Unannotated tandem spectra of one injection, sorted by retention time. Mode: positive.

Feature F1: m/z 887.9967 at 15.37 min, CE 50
Product m/z,RelativeIntensity
110.0712,1.00
136.0743,0.34
218.0562,0.40
793.4343,0.41

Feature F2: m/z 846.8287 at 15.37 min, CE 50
Product m/z,RelativeIntensity
895.4552,0.75
3135.4165,0.75
4008.9219,1.00
4889.1572,0.90

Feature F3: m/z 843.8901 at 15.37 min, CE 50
Product m/z,RelativeIntensity
612.0330,0.83
654.3582,1.00

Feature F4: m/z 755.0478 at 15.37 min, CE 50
Product m/z,RelativeIntensity
97.1267,1.00
97.4229,0.87
100.8071,0.85
114.3436,0.84
217.6414,0.79
219.7300,0.82

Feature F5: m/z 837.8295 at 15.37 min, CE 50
Product m/z,RelativeIntensity
110.0713,1.00
129.1023,0.93
602.3541,0.53
748.2487,0.62

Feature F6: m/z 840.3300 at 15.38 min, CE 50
Product m/z,RelativeIntensity
472.2231,0.41
654.3586,1.00
791.4161,0.41

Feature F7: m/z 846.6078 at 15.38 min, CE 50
Product m/z,RelativeIntensity
468.0352,1.00
520.7285,0.97
611.8680,0.90

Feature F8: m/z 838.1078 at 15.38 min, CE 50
Product m/z,RelativeIntensity
98.6154,0.35
110.0715,1.00
121.1957,0.39
126.6637,0.39
144.2713,0.36
163.4033,0.32
166.5055,0.34
228.4363,0.35
336.3763,0.37
566.1318,0.38

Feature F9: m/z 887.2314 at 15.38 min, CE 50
Product m/z,RelativeIntensity
94.3564,0.23
94.3978,0.23
110.0715,1.00
113.5703,0.25
120.0805,0.44
123.4380,0.24
136.0750,0.25
288.4719,0.25

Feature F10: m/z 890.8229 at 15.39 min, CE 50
Product m/z,RelativeIntensity
467.1894,0.34
524.2482,0.32
553.3091,0.46
554.2908,0.26
637.3373,0.40
654.3580,0.98
655.3624,0.39
656.3709,0.29
767.4413,1.00
768.4413,0.45
772.9216,0.28
820.4904,0.33
866.5118,0.40
867.5059,0.28

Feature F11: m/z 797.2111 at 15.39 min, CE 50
Product m/z,RelativeIntensity
400.1615,0.45
425.2144,0.47
467.1891,0.46
553.3072,0.38
637.3343,0.49
654.3597,0.91
655.3600,0.45
670.3745,0.33
693.3802,0.33
749.4463,0.38
767.4410,1.00
768.4551,0.36
772.4266,0.49
772.9234,0.33

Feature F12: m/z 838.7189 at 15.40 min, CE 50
Product m/z,RelativeIntensity
110.0711,1.00
120.0807,0.74
129.1023,0.56
137.1096,0.45
240.9131,0.45
478.0268,0.44

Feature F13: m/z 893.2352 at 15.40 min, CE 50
Product m/z,RelativeIntensity
654.3574,0.94
749.4503,1.00
772.4399,0.75

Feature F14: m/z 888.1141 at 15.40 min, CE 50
Product m/z,RelativeIntensity
110.0715,1.00
120.0809,0.43
129.1018,0.77
204.9729,0.33
304.9643,0.41
334.7539,0.40
467.3564,0.35

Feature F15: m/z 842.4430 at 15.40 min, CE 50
Product m/z,RelativeIntensity
801.0746,1.00

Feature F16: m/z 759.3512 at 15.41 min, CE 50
Product m/z,RelativeIntensity
473.7507,0.71
663.9419,1.00

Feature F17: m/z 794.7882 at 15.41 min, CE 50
Product m/z,RelativeIntensity
94.2568,1.00
100.5583,0.94
142.7401,0.90
275.2627,0.88
301.8264,0.90
687.9706,0.96

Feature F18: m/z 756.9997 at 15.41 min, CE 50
Product m/z,RelativeIntensity
553.3065,1.00
654.3638,0.55

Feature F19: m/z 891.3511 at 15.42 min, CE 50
Product m/z,RelativeIntensity
400.1652,0.29
445.2103,0.34
524.2412,0.27
553.3076,0.43
554.2958,0.31
637.3373,0.35
654.3561,1.00
655.3599,0.37
767.4423,0.81
768.4490,0.49
772.4232,0.32
820.4870,0.32
866.5221,0.27
867.5109,0.27

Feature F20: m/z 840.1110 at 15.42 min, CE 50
Product m/z,RelativeIntensity
412.4621,1.00
446.6406,0.96

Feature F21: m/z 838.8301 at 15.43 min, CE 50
Product m/z,RelativeIntensity
110.0714,1.00
120.0811,0.64
129.1023,0.31
459.4886,0.27

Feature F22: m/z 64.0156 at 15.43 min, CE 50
Product m/z,RelativeIntensity
53.9115,0.90
55.6998,1.00

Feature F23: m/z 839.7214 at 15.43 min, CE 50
Product m/z,RelativeIntensity
97.1195,0.18
110.0712,1.00
120.0808,0.35
129.1020,0.51

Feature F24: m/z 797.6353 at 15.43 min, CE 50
Product m/z,RelativeIntensity
467.1909,0.65
524.2533,0.32
553.3099,0.39
554.2822,0.32
593.3226,0.29
654.3653,0.84
655.3624,0.50
693.0286,0.28
693.3827,0.36
693.8970,0.27
749.4371,0.44
767.4421,1.00
768.4384,0.40
794.9490,0.73

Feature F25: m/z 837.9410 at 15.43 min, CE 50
Product m/z,RelativeIntensity
110.0716,1.00
346.2896,0.37
816.7004,0.40

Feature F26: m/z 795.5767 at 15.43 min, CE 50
Product m/z,RelativeIntensity
84.0805,0.42
110.0714,1.00
115.8523,0.29
165.9341,0.34

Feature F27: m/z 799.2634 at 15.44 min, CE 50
Product m/z,RelativeIntensity
453.9156,0.52
654.3608,0.89
709.9956,0.54
751.1737,0.55
767.4444,1.00

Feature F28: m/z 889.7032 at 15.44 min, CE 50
Product m/z,RelativeIntensity
494.2204,0.69
767.4406,1.00

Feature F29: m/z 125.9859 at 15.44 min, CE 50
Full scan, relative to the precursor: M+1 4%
Product m/z,RelativeIntensity
66.0990,0.42
84.9596,0.60
94.1093,0.39
108.0445,1.00
119.9055,0.39

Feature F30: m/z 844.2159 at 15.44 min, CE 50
Product m/z,RelativeIntensity
767.4415,1.00
768.4492,0.80
772.9288,0.73

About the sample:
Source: Homo sapiens (uninfected)
Mass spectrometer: Thermo Orbitrap Exploris 240
Material: red blood cells
Health: uninfected
Time: 12 h
Treatment: vehicle (DMSO)
Sample: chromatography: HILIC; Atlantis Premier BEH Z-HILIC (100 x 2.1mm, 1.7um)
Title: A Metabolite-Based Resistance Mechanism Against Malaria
